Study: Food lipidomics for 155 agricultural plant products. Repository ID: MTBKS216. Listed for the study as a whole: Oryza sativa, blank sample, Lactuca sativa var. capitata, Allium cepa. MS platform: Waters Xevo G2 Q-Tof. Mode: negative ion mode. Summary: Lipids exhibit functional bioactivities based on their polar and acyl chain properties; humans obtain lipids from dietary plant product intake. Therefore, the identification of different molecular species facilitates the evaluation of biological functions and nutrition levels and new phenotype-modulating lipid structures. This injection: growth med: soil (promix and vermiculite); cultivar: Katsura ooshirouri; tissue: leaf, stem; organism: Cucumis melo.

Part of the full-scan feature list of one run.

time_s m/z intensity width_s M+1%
630 197.8118 6.3e2 2 -
630 299.2045 4.4e2 2 -
630 146.9661 4.7e2 7 -
630 255.8206 2.1e2 3 -
631 134.0366 2.2e2 1 -
631 243.9028 2.0e2 3 -
631 106.0437 3.8e2 2 -
631 732.4353 3.6e2 2 -
631 136.0501 3.4e2 2 -
632 142.8824 2.4e2 3 -
632 101.9344 2.6e2 2 -
632 670.4579 4.9e2 4 -
632 121.0367 3.4e2 2 -
632 199.8068 2.6e2 3 -
632 319.2263 2.0e2 2 -
632 697.4849 2.5e2 5 -
633 121.0426 3.5e2 2 -
633 221.8426 2.7e2 3 -
633 195.8117 6.7e2 9 -
633 695.4702 4.2e2 2 -
633 130.0396 2.5e2 1 -
633 107.0288 2.4e2 2 -
634 299.2050 6.6e2 3 -
634 694.4526 3.0e2 3 -
634 696.4643 2.7e2 1 -
634 755.4334 2.3e2 4 -
634 937.5424 6.4e2 4 -
634 952.5323 4.5e2 1 64
634 691.4375 5.2e2 8 51
634 734.4601 2.2e2 1 -
635 320.7144 4.0e2 1 -
635 106.0399 2.5e2 2 -
635 136.0560 2.3e2 1 -
635 756.4384 2.3e2 3 -
635 672.4725 3.1e2 2 -
635 243.9518 2.0e2 2 -
636 257.8214 3.7e2 4 -
636 142.8830 2.7e2 4 -
636 124.0504 2.4e2 2 -
636 221.8433 2.3e2 3 -
636 243.8994 2.6e2 3 -
637 937.5273 6.5e2 2 76
637 123.0579 2.7e2 5 -
637 300.2089 2.7e2 2 -
637 952.5089 3.2e2 1 -
637 142.0463 2.1e2 1 -
638 734.4596 1.9e2 4 -
639 320.7169 4.8e2 3 -
639 693.4446 5.7e2 4 -
640 299.2018 4.1e2 2 -
640 953.5214 2.1e2 1 -
640 672.4607 2.5e2 3 -
640 146.8800 2.4e2 1 -
640 754.4191 2.3e2 2 -
640 123.0594 2.4e2 1 -
640 939.5404 2.0e2 4 -
641 322.7162 3.0e2 3 -
641 148.0528 3.4e2 3 -
641 694.4576 3.0e2 2 -
641 756.4556 2.7e2 2 -
642 136.0505 2.7e2 2 -
642 137.0343 2.5e2 2 -
642 142.8813 3.6e2 3 -
642 159.9768 3.8e2 2 -
643 144.8810 3.7e2 7 -
643 124.0524 2.1e2 1 -
643 670.4518 5.0e2 6 -
643 937.5323 4.8e2 2 -
643 197.8099 5.1e2 4 -
643 221.8419 2.7e2 3 -
643 134.0345 2.0e2 3 -
644 951.5072 2.8e2 3 -
644 199.8073 2.4e2 4 -
644 219.8488 2.5e2 2 -
644 123.0557 2.1e2 2 -
644 324.7142 2.1e2 3 -
644 195.0686 2.0e2 2 -
644 181.9375 2.2e2 1 -
644 732.4415 2.0e2 3 -
645 195.8103 4.2e2 3 -
645 243.9016 2.1e2 5 -
645 695.4641 6.7e2 5 -
645 672.4687 3.7e2 2 -
645 694.4641 2.9e2 2 -
645 938.5375 2.4e2 3 -
646 195.8147 4.6e2 2 -
646 106.0405 2.9e2 2 -
646 199.8035 5.2e2 2 -
646 146.9661 4.6e2 5 -
646 671.4593 6.6e2 6 -
646 125.0407 3.1e2 2 -
646 754.4247 2.0e2 5 -
646 322.7193 5.7e2 3 -
646 159.9743 2.4e2 3 -
647 299.2014 5.9e2 3 -
647 101.9371 3.1e2 1 -
647 124.0495 3.0e2 3 -
647 377.2782 2.0e2 1 -
647 144.8831 2.9e2 2 -
647 324.7148 3.5e2 3 -
648 937.5342 7.0e2 2 -
648 732.4572 2.7e2 3 -
648 219.8442 3.8e2 5 -
648 754.4423 4.4e2 2 -
648 697.4881 2.6e2 4 -
649 694.4416 2.8e2 3 -
649 187.9476 2.1e2 2 -
649 221.8424 2.0e2 2 -
649 756.4608 2.4e2 2 -
649 732.4384 2.3e2 1 -
649 199.8025 2.3e2 3 -
649 124.0526 2.8e2 3 -
649 123.0567 2.2e2 4 -
650 195.8099 4.5e2 5 -
650 243.9548 2.6e2 3 -
650 697.4817 2.5e2 2 -
650 127.0506 2.4e2 2 -
650 142.8797 3.2e2 2 -
650 754.4133 2.5e2 3 -
650 187.9425 2.9e2 2 -
650 732.4470 2.6e2 2 -
651 243.8997 3.7e2 2 -
651 142.8833 2.7e2 6 -
651 670.4620 4.1e2 4 -
651 144.8820 5.8e2 2 -
651 136.0500 3.5e2 3 -
651 937.5248 3.5e2 4 -
651 937.5453 5.6e2 3 -
652 693.4522 5.6e2 3 -
652 695.4768 5.0e2 1 -
652 199.8065 3.2e2 5 -
652 324.7172 2.0e2 3 -
652 101.9347 2.5e2 2 -
652 671.4691 6.0e2 6 -
652 697.4912 2.6e2 3 -
652 692.4315 2.5e2 2 -
652 952.5214 2.4e2 4 -
653 187.9373 2.3e2 2 -
653 219.8464 3.5e2 2 -
653 694.4537 2.5e2 4 -
654 221.8417 4.9e2 1 -
654 195.8126 4.3e2 9 -
654 691.4419 4.0e2 4 -
654 320.7154 3.8e2 2 -
654 696.4618 2.9e2 2 -
654 137.0101 2.7e2 2 -
654 125.0363 2.6e2 2 -
654 261.8948 2.5e2 2 -
655 136.0482 2.5e2 2 -
655 319.2263 2.0e2 2 -
655 729.4184 1.9e2 3 -
655 670.4493 3.8e2 5 -
655 293.1773 2.3e2 1 -
655 693.4605 4.7e2 1 -
655 695.4523 4.8e2 2 -
655 148.0529 2.7e2 3 -
655 121.0433 2.3e2 1 -
655 119.9445 2.0e2 4 -
656 951.5074 2.4e2 3 -
656 146.9698 4.9e2 2 -
656 938.5411 2.2e2 3 -
657 123.0589 3.0e2 2 -
657 691.4284 4.0e2 5 -
657 219.8439 3.2e2 3 -
657 142.8820 3.1e2 5 -
657 179.8576 4.1e2 2 -
657 106.0404 2.7e2 1 -
657 937.5391 3.9e2 3 62
658 732.4506 2.1e2 4 -
658 734.4640 4.9e2 3 -
658 199.8049 4.0e2 3 -
659 697.4870 2.9e2 1 -
659 320.7137 3.7e2 2 -
659 136.0475 2.3e2 3 -
659 692.4389 2.7e2 2 -
660 695.4710 2.9e2 1 -
660 197.8080 5.2e2 8 -
660 137.0357 2.8e2 2 -
660 671.4641 6.7e2 10 -
660 144.8818 3.5e2 4 -
660 939.5386 2.5e2 3 -
660 144.8855 4.7e2 2 -
660 243.8987 4.6e2 1 -
661 694.4483 5.4e2 1 -
661 299.1986 5.3e2 3 -
661 219.8472 3.3e2 12 -
661 320.7160 2.9e2 2 -
661 320.7250 3.4e2 3 -
661 939.5139 3.1e2 3 -
661 257.8203 2.4e2 4 -
661 937.5450 5.8e2 3 -
661 673.4718 3.1e2 2 -
662 221.8475 2.2e2 3 -
662 694.4582 3.4e2 2 -
662 322.7173 2.6e2 2 -
662 141.0234 2.3e2 2 -
663 142.8808 3.2e2 2 -
663 124.0542 2.1e2 3 -
663 754.4374 3.3e2 5 -
663 134.0349 2.9e2 2 -
664 107.0254 4.4e2 1 -
664 199.8104 2.7e2 3 -
664 106.0422 1.9e2 2 -
664 299.2013 6.4e2 4 -
664 756.4485 2.3e2 2 -
664 320.7186 3.6e2 5 -
665 938.5467 2.2e2 1 -
665 112.9986 2.2e2 3 -
666 671.4695 5.7e2 3 -
666 693.4577 4.9e2 2 -
666 146.9677 4.3e2 3 -
666 199.8035 2.7e2 2 -
667 136.0518 2.8e2 3 -
667 138.0187 2.3e2 3 -
667 144.8838 3.8e2 6 -
667 130.0394 2.2e2 2 -
668 124.0523 2.5e2 2 -
668 199.8081 2.0e2 3 -
668 243.8994 2.3e2 2 -
668 692.4368 2.2e2 2 -
668 494.1143 2.9e2 1 -
668 159.9784 2.4e2 3 -
669 322.7173 3.8e2 6 -
669 672.4716 3.7e2 3 -
669 732.4365 2.0e2 2 -
669 697.4828 3.8e2 2 -
669 938.5369 2.3e2 4 -
669 324.7150 2.6e2 2 -
669 136.0477 2.0e2 2 -
670 671.4675 6.9e2 2 -
670 123.0597 4.0e2 2 -
670 144.8815 2.8e2 2 -
670 696.4746 2.5e2 1 -
670 124.0496 1.9e2 2 -
670 692.4544 2.2e2 3 -
670 127.0518 2.7e2 4 -
670 221.8443 2.1e2 3 -
671 142.8834 3.2e2 8 -
671 101.9333 2.0e2 3 -
672 144.8837 2.5e2 3 -
672 695.4679 4.2e2 4 -
672 187.9434 2.7e2 2 -
673 672.4708 4.3e2 1 -
673 670.4623 6.4e2 2 -
673 159.9761 2.2e2 4 -
673 146.9664 4.5e2 1 -
673 219.8473 3.7e2 6 -
674 692.4252 2.2e2 2 -
674 318.7219 2.1e2 2 -
674 693.4533 6.1e2 7 -
674 299.2023 5.5e2 7 -
674 199.8084 3.8e2 2 -
675 146.9657 6.4e2 4 -
675 142.8817 3.8e2 7 -
675 754.4259 2.7e2 2 -
676 199.8035 3.9e2 4 -
676 696.4697 1.9e2 4 -
676 148.0514 2.8e2 1 -
677 123.0555 2.6e2 2 -
677 231.9356 2.0e2 3 -
677 197.8084 6.5e2 8 -
677 106.0409 3.1e2 1 -
677 195.8097 5.3e2 5 -
677 695.4728 3.3e2 2 -
677 951.5257 7.1e2 2 -
677 134.0370 2.1e2 5 -
678 243.9006 3.6e2 2 -
678 697.4940 3.8e2 2 -
678 187.9419 2.4e2 1 -
678 231.9301 2.0e2 3 -
678 692.4387 2.0e2 5 -
678 219.8462 4.0e2 4 -
678 732.4537 3.5e2 2 -
678 318.7205 2.0e2 1 -
678 255.8202 3.1e2 2 -
679 693.4576 6.9e2 2 -
679 670.4637 4.2e2 3 -
679 134.0347 2.6e2 5 -
679 695.4649 3.5e2 2 -
679 221.8442 3.4e2 2 -
679 120.0543 2.9e2 2 -
679 199.8068 2.0e2 3 -
680 754.4491 4.9e2 2 -
680 320.7215 2.6e2 3 -
680 257.8200 2.1e2 4 -
680 136.0503 3.2e2 3 -
680 139.0077 2.4e2 2 -
681 670.4529 5.3e2 1 -
681 121.0397 4.9e2 1 -
681 150.0688 2.2e2 2 -
681 124.0467 4.5e2 2 -
681 734.4753 3.3e2 1 -
681 754.4207 2.8e2 3 -
681 952.5226 2.6e2 1 -
682 692.4444 3.1e2 2 -
682 951.5362 2.0e2 2 -
683 197.8083 5.8e2 5 -
683 146.9669 5.4e2 2 -
683 221.8399 2.5e2 4 -
683 300.2087 2.5e2 4 -
683 756.4444 2.4e2 3 -
683 938.5506 5.6e2 2 -
683 195.8125 4.6e2 3 -
683 144.8826 5.2e2 2 -
683 134.0369 2.7e2 3 -
683 127.0478 2.6e2 1 -
683 698.4754 2.5e2 3 -
684 671.4677 6.4e2 10 -
684 693.4579 4.4e2 5 -
684 320.7179 3.5e2 2 -
684 124.0473 3.2e2 2 -
684 672.4834 2.6e2 2 -
684 138.0210 2.1e2 2 -
684 123.0597 2.7e2 2 -
685 299.2038 5.3e2 8 -
685 320.7220 4.1e2 2 -
685 670.4615 3.6e2 3 -
685 119.0269 1.9e2 3 -
685 732.4539 2.5e2 5 -
685 134.0324 3.2e2 2 -
685 197.8096 4.2e2 3 -
685 123.0562 3.1e2 1 -
685 951.5334 2.5e2 1 -
686 695.4671 3.4e2 6 60
686 672.4702 3.2e2 3 -
686 125.0345 2.7e2 3 -
686 255.8248 2.6e2 3 -
687 697.4780 3.2e2 4 -
687 937.5417 3.0e2 3 -
687 322.7090 4.5e2 1 -
687 182.8355 2.5e2 5 -
687 243.8964 2.4e2 4 -
687 142.8788 1.9e2 3 -
688 195.8098 4.5e2 4 -
688 106.0421 4.3e2 2 -
688 324.7141 2.4e2 4 -
688 201.9602 2.0e2 2 -
688 144.8846 4.1e2 2 -
688 197.8071 6.4e2 3 -
688 694.4441 2.6e2 2 -
689 691.4318 4.9e2 3 -
689 109.0416 6.5e2 2 -
689 697.4907 3.1e2 3 -
689 159.9770 2.2e2 2 -
689 756.4438 2.0e2 3 -
689 322.7137 3.9e2 4 -
689 146.9640 3.8e2 2 -
689 754.4288 3.1e2 1 -
689 672.4714 2.6e2 6 -
690 123.0554 3.2e2 2 -
690 195.8097 6.1e2 2 -
690 142.8836 4.0e2 4 -
690 695.4824 2.8e2 1 -
691 134.0365 3.7e2 2 -
691 197.8103 5.3e2 4 -
691 299.2040 4.5e2 3 -
691 693.4554 7.3e2 2 41
692 160.8888 2.5e2 2 -
692 320.7141 5.0e2 3 -
692 199.8043 3.4e2 2 -
692 322.7158 4.3e2 6 -
693 146.9690 6.7e2 2 -
693 127.0496 3.6e2 3 -
693 123.0599 2.1e2 3 -
693 148.0501 2.3e2 3 -
693 691.4409 4.5e2 3 -
693 219.8460 3.6e2 8 -
693 695.4640 3.3e2 4 -
694 136.0603 3.3e2 2 -
694 142.8815 3.4e2 2 -
694 197.8078 6.7e2 8 -
694 697.4901 4.9e2 2 -
694 110.0425 2.9e2 2 -
694 243.8999 2.1e2 1 -
695 691.4283 3.5e2 1 -
695 136.0524 3.0e2 3 -
695 195.8117 4.7e2 2 -
695 221.8427 4.2e2 2 -
696 691.4371 4.0e2 2 -
696 951.5153 5.0e2 1 -
696 181.9385 2.6e2 2 -
697 939.5378 2.0e2 4 -
697 199.8031 6.0e2 2 -
697 695.4740 7.1e2 4 -
697 697.4784 3.5e2 4 -
697 179.8596 2.0e2 2 -
697 148.0529 2.7e2 2 -
698 671.4745 6.6e2 3 -
698 670.4526 3.6e2 1 -
698 485.2789 2.0e2 2 -
698 756.4521 2.0e2 2 -
698 672.4656 3.6e2 2 -
698 319.2252 3.5e2 1 -
698 142.8842 2.2e2 5 -
698 124.0532 2.5e2 6 -
698 243.9553 2.4e2 1 -
699 697.4899 3.2e2 1 -
699 187.9419 2.2e2 2 -
699 320.7209 3.1e2 2 -
699 107.0230 2.7e2 2 -
